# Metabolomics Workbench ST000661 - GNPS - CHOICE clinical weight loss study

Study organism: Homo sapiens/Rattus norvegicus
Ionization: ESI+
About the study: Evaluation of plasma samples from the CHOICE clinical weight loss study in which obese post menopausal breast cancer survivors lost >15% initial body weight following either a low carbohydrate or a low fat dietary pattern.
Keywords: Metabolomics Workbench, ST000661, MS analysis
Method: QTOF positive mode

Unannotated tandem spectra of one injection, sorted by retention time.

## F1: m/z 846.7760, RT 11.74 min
263.2359 ... 36; 547.4712 ... 751; 548.4730 ... 36; 549.4864 ... 999; 551.4975 ... 28; 573.4864 ... 477; 575.5021 ... 546; 577.5208 ... 24;
600.5113 ... 24; 601.5187 ... 858; 603.5282 ... 45; 744.6233 ... 40; 786.6696 ... 38; 811.7164 ... 32; 828.7324 ... 26; 829.7229 ... 183;
844.0583 ... 25

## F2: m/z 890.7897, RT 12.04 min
59.0648 ... 57; 575.5035 ... 72; 577.5236 ... 153; 589.5223 ... 155; 590.5240 ... 75; 591.5332 ... 999; 592.5385 ... 95; 593.5468 ... 180;
601.5205 ... 29; 602.5284 ... 39; 603.5370 ... 502; 604.5455 ... 29; 605.5375 ... 39; 617.5452 ... 198; 808.5931 ... 51; 832.5847 ... 86;
855.7576 ... 53; 873.7918 ... 35

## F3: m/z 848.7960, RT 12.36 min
547.4714 ... 33; 548.4742 ... 20; 549.4877 ... 298; 550.4893 ... 23; 551.5020 ... 421; 575.5031 ... 999; 577.5184 ... 138; 603.5330 ... 153;
831.7379 ... 25

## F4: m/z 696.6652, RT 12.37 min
165.0910 ... 325; 179.1058 ... 8; 268.3004 ... 227; 328.2339 ... 12; 429.3708 ... 65; 549.4800 ... 7; 579.5193 ... 14; 581.5390 ... 211;
636.1785 ... 7; 679.4155 ... 15; 679.6243 ... 9; 696.6628 ... 999

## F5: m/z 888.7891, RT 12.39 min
59.0642 ... 8; 165.0925 ... 7; 339.2896 ... 6; 431.3452 ... 11; 460.3819 ... 8; 575.5047 ... 30; 587.4960 ... 7; 588.5132 ... 6;
589.5194 ... 172; 590.5255 ... 24; 591.5324 ... 139; 600.5039 ... 16; 601.5215 ... 141; 602.5299 ... 18; 603.5299 ... 41; 606.5582 ... 15;
608.5273 ... 8; 615.4903 ... 16; 615.5256 ... 14; 615.5452 ... 7; 694.5687 ... 8; 806.5930 ... 8; 828.4365 ... 6; 828.7033 ... 17;
828.7704 ... 8; 871.7506 ... 12; 871.7808 ... 25; 888.7963 ... 999

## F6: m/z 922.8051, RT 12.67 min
145.1017 ... 40; 269.2254 ... 44; 287.2349 ... 67; 313.2512 ... 38; 337.2775 ... 84; 339.2893 ... 91; 575.5030 ... 390; 577.5311 ... 105;
599.5039 ... 171; 600.5136 ... 47; 601.5175 ... 999; 623.5018 ... 271; 625.5164 ... 465; 627.5310 ... 53; 649.5120 ... 114; 837.6871 ... 67;
887.7386 ... 121; 905.6445 ... 58; 905.7549 ... 402; 919.8390 ... 91; 919.8850 ... 47

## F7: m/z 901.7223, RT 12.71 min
599.5029 ... 59; 600.5052 ... 86; 601.5182 ... 495; 602.5215 ... 999; 603.5330 ... 316; 604.5373 ... 591; 621.4860 ... 50; 866.7663 ... 24;
884.7760 ... 226; 898.9128 ... 31; 901.7095 ... 314

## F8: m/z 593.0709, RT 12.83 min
128.9541 ... 21; 201.0435 ... 54; 217.0184 ... 229; 292.9655 ... 44; 377.0625 ... 526; 393.0356 ... 999; 398.9974 ... 21; 411.0502 ... 23;
448.9874 ... 31; 450.9945 ... 45; 472.9561 ... 77; 474.9674 ... 23; 531.9958 ... 28; 533.0023 ... 155; 593.0715 ... 532

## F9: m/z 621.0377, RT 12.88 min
146.8734 ... 35; 232.9845 ... 115; 324.9098 ... 193; 342.9235 ... 32; 427.0125 ... 999; 445.0247 ... 86; 516.9576 ... 28; 603.0322 ... 619;
621.0416 ... 979

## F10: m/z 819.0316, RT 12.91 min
217.0210 ... 205; 393.0381 ... 999; 393.0640 ... 64; 431.0041 ... 356; 448.9852 ... 346; 500.9323 ... 96; 519.4442 ... 220; 520.4389 ... 73;
521.4535 ... 251; 539.9837 ... 50; 547.4667 ... 50; 573.4806 ... 96; 601.5258 ... 79; 603.0309 ... 112; 605.0417 ... 53; 607.0184 ... 508;
607.0524 ... 125; 624.9854 ... 422; 625.0314 ... 503; 627.0050 ... 215; 689.9167 ... 113; 726.9305 ... 58; 738.8585 ... 87; 758.7529 ... 236;
798.8438 ... 91; 801.0509 ... 425; 801.0775 ... 167; 801.6986 ... 212

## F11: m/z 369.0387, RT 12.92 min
116.9677 ... 354; 128.9655 ... 79; 157.0009 ... 192; 193.0192 ... 155; 195.0334 ... 421; 206.8806 ... 20; 266.9360 ... 23; 326.9906 ... 294;
351.0249 ... 78; 369.0371 ... 999

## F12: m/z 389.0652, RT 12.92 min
116.9689 ... 319; 134.9789 ... 54; 152.9893 ... 28; 195.0367 ... 999; 371.0547 ... 168; 389.0643 ... 57

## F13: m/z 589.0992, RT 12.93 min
116.9692 ... 42; 195.0408 ... 23; 201.0442 ... 480; 395.0730 ... 999; 589.0962 ... 128

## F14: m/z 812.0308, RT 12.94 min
441.9860 ... 105; 515.9005 ... 30; 616.1758 ... 90; 617.1791 ... 83; 618.0023 ... 999; 618.1819 ... 242; 812.0331 ... 235

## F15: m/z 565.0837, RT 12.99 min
116.9686 ... 31; 195.0360 ... 265; 268.9494 ... 33; 310.9965 ... 56; 329.0061 ... 166; 353.0433 ... 30; 371.0544 ... 999; 565.0820 ... 85

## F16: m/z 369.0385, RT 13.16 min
116.9669 ... 177; 132.9652 ... 18; 156.9991 ... 90; 193.0192 ... 117; 195.0360 ... 274; 224.8873 ... 72; 308.9790 ... 56; 326.9878 ... 145;
369.0384 ... 999

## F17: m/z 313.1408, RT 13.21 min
59.0618 ... 22; 65.0424 ... 30; 91.0564 ... 888; 118.0866 ... 310; 119.0905 ... 307; 121.0298 ... 21; 149.0238 ... 999; 205.0858 ... 242;
239.0704 ... 35; 313.1443 ... 262

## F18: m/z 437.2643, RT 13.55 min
59.0643 ... 299; 116.9693 ... 114; 195.0363 ... 999; 256.9644 ... 236; 377.0571 ... 286

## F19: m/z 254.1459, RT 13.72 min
59.0638 ... 388; 60.0662 ... 196; 84.0823 ... 22; 85.0407 ... 42; 88.9373 ... 22; 114.9518 ... 28; 116.9688 ... 780; 117.9721 ... 317;
127.0878 ... 122; 134.9786 ... 62; 135.9843 ... 32; 153.1013 ... 28; 170.0563 ... 23; 195.0359 ... 639; 196.0390 ... 999; 212.1055 ... 57;
212.1379 ... 54; 237.1745 ... 58
